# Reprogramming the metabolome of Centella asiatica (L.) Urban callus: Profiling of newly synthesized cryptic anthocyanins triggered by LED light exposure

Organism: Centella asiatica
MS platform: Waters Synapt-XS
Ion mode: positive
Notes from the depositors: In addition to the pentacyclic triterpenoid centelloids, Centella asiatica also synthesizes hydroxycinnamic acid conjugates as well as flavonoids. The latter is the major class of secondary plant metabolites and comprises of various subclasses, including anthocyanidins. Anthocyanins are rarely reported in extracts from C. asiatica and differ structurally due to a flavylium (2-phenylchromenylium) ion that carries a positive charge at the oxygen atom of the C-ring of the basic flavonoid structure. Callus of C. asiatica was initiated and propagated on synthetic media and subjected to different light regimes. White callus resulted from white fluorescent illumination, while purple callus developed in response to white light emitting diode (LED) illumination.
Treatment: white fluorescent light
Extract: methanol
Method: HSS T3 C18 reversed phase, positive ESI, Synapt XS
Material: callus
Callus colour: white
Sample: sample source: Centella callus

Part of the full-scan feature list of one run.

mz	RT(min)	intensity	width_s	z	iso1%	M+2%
163.054	10.58	8.2e2	3	-	-	-
602.206	10.58	1.3e3	3	-	-	-
465.179	10.70	6.6e3	2	1	19	-
460.223	10.71	2.9e3	3	1	25	6
377.157	10.72	1.8e3	3	1	19	-
430.210	10.72	1.0e4	3	1	18	4
395.172	10.72	1.1e3	2	1	24	-
435.167	10.72	1.3e4	3	1	17	3
446.316	10.73	1.1e3	2	1	25	-
387.144	10.81	2.1e3	2	1	21	-
437.149	10.83	6.0e3	3	1	18	-
613.212	10.84	2.0e3	2	1	25	-
177.072	10.84	1.3e3	4	1	11	-
631.226	10.84	2.7e3	3	1	30	8
419.209	10.85	1.4e3	2	-	-	-
527.203	10.87	3.7e3	3	1	21	-
541.276	10.87	1.1e3	2	1	36	-
545.216	10.88	4.2e3	3	1	28	6
446.316	10.93	2.1e3	2	-	-	-
468.301	10.93	1.1e3	2	1	27	-
460.297	10.95	8.1e2	3	1	25	-
485.244	10.96	1.4e3	2	1	23	7
480.288	10.96	1.1e3	2	-	-	-
325.257	11.00	1.5e3	3	1	31	-
177.072	11.02	2.1e3	3	1	15	-
631.225	11.02	1.3e3	3	1	37	-
195.083	11.03	1.2e3	3	-	-	-
388.222	11.11	1.0e3	3	-	-	-
865.407	11.14	1.2e3	3	1	38	-
419.209	11.18	1.5e3	5	1	33	-
835.391	11.18	1.4e3	2	1	42	21
249.135	11.18	9.5e2	4	-	-	-
615.317	11.22	1.1e3	3	1	30	-
264.257	11.48	8.5e2	3	-	-	-
526.306	11.77	3.0e3	2	1	31	-
226.201	11.85	1.4e3	2	1	20	-
244.213	11.85	1.1e3	2	1	21	-
441.195	11.87	8.4e2	3	-	-	-
425.218	11.88	1.3e4	2	1	17	3
420.262	11.88	8.6e3	2	1	19	3
469.281	11.90	8.6e2	3	-	-	-
228.216	12.66	9.6e2	4	1	17	-
228.220	12.66	9.1e2	2	-	-	-
242.306	12.71	9.5e3	3	1	15	-
343.326	12.78	2.4e3	2	1	21	4
279.119	12.80	2.1e3	12	1	22	-
199.199	12.82	8.9e2	3	-	-	-
158.168	12.82	1.0e4	3	1	10	-
316.314	12.92	1.5e3	3	1	27	-
225.218	12.99	9.6e2	3	1	24	-
304.328	13.47	7.6e3	2	1	23	2
376.295	13.61	1.4e3	3	1	21	-
398.277	13.61	1.3e3	2	1	25	-
376.291	13.62	1.3e3	3	1	24	-
371.360	13.72	8.6e2	3	1	26	-
402.395	13.96	1.2e3	2	1	24	-
332.361	14.02	3.6e3	3	1	23	-
354.299	14.17	1.2e3	2	-	-	-
398.324	14.23	2.0e3	2	1	24	-
376.339	14.24	9.9e2	2	1	26	-
355.317	14.24	9.4e2	3	-	-	-
701.437	14.24	3.5e3	2	1	31	7
420.369	14.26	1.0e3	2	1	22	-
442.354	14.26	1.7e3	2	1	26	4
326.408	14.26	3.3e3	2	1	21	-
486.384	14.28	9.2e2	3	1	31	-
464.399	14.28	8.6e2	2	-	-	-
701.439	14.40	1.4e3	2	1	37	11
200.219	14.42	2.0e3	2	-	-	-
241.250	14.43	9.9e2	2	1	21	-
520.388	14.45	3.0e3	2	1	23	6
359.273	14.51	9.2e2	6	1	26	-
520.388	14.61	2.5e3	3	1	25	7
398.259	14.65	1.2e3	3	1	26	-
204.157	14.83	1.4e3	3	1	14	13
539.369	14.92	9.0e2	2	-	-	-
496.385	14.96	9.4e2	4	-	-	-
426.358	15.15	9.0e2	3	1	32	-
421.271	15.16	2.4e3	2	1	23	-
399.288	15.16	1.6e3	2	1	19	-
611.916	15.21	8.9e2	3	2	73	-
567.883	15.22	1.4e3	2	2	58	-
589.899	15.22	1.0e3	3	2	83	-
545.869	15.23	1.5e3	2	2	59	-
523.852	15.24	1.2e3	3	2	60	-
279.185	15.30	5.0e4	2	1	14	2
205.105	15.30	3.3e3	2	1	13	-
149.036	15.30	1.8e3	2	-	-	-
301.166	15.30	2.8e3	2	1	13	-
342.198	15.30	2.2e3	2	1	18	-
709.543	15.44	8.7e2	21	1	53	-
247.189	15.53	4.6e3	86	-	-	-
324.320	15.60	9.8e2	3	-	-	-
527.354	15.61	8.6e2	3	1	20	-
375.285	15.63	9.8e2	3	-	-	-
359.273	15.64	1.1e3	34	-	-	-
419.316	15.64	1.0e3	3	1	34	-
463.347	15.65	8.2e2	3	1	28	-
709.543	15.70	9.7e2	8	-	-	-
270.303	15.75	1.9e3	2	1	17	-
166.113	15.80	8.4e2	26	-	-	-
279.185	15.80	8.3e2	24	-	-	-
576.559	15.84	1.5e3	17	-	-	-
575.556	15.85	4.1e3	17	-	-	-
556.493	15.85	8.3e2	5	1	34	-
512.463	15.85	1.5e3	4	1	24	6
424.402	15.85	9.5e2	5	1	25	-
468.432	15.85	1.2e3	5	1	28	9
952.664	15.90	1.0e3	3	1	60	-
908.636	15.91	1.2e3	3	1	55	22
599.558	15.91	8.3e2	18	-	-	-
275.282	15.91	8.2e2	2	-	-	-
864.606	15.92	9.4e2	3	1	57	23
319.313	15.93	8.6e2	3	-	-	-
820.565	15.93	8.1e2	3	-	-	-
820.579	15.94	8.2e2	3	1	57	25
251.069	15.98	1.7e3	2	1	16	-
292.100	15.98	1.6e3	2	1	16	-
267.292	15.98	9.7e2	19	-	-	-
279.119	16.00	3.5e3	10	1	18	-
228.029	17.98	1.4e3	1	-	-	-
359.273	17.98	1.0e3	1	-	-	-
247.189	17.98	2.3e5	1	1	14	1
226.972	17.98	3.8e3	1	-	-	-
225.156	17.98	3.4e3	1	1	10	-
289.205	17.98	3.4e3	1	-	-	-
364.277	17.98	1.3e3	1	-	-	-
330.234	17.98	1.1e3	1	-	-	-
288.170	17.98	1.1e3	1	-	-	-
165.128	17.99	1.4e4	1	-	-	-
370.279	17.99	5.4e3	1	1	22	-
288.219	17.99	3.9e3	1	-	-	-
230.161	17.99	3.1e3	1	-	-	-
432.207	17.99	2.4e3	1	1	20	-
183.141	17.99	2.3e3	1	-	-	-
265.200	17.99	2.3e3	1	-	-	-
206.159	17.99	2.1e3	1	-	-	-
207.143	17.99	1.4e3	2	-	-	-
166.128	17.99	1.1e3	1	-	-	-
271.191	17.99	8.4e2	1	-	-	-
224.171	17.99	7.7e3	1	-	-	-
709.540	17.99	1.1e3	1	1	40	-
166.112	17.99	1.1e3	2	-	-	-
276.218	17.99	8.9e2	1	1	22	-
226.033	18.00	2.7e3	2	-	-	-
208.058	18.00	1.9e3	2	1	12	-
575.554	18.00	1.5e3	2	1	39	10
151.048	18.00	1.0e3	2	-	-	-
228.029	18.00	9.4e2	2	1	19	-
186.998	18.00	8.3e2	2	-	-	-
167.027	18.01	2.2e3	2	-	-	-
185.002	18.01	1.9e3	2	-	-	-
279.118	18.12	2.2e3	2	1	18	-
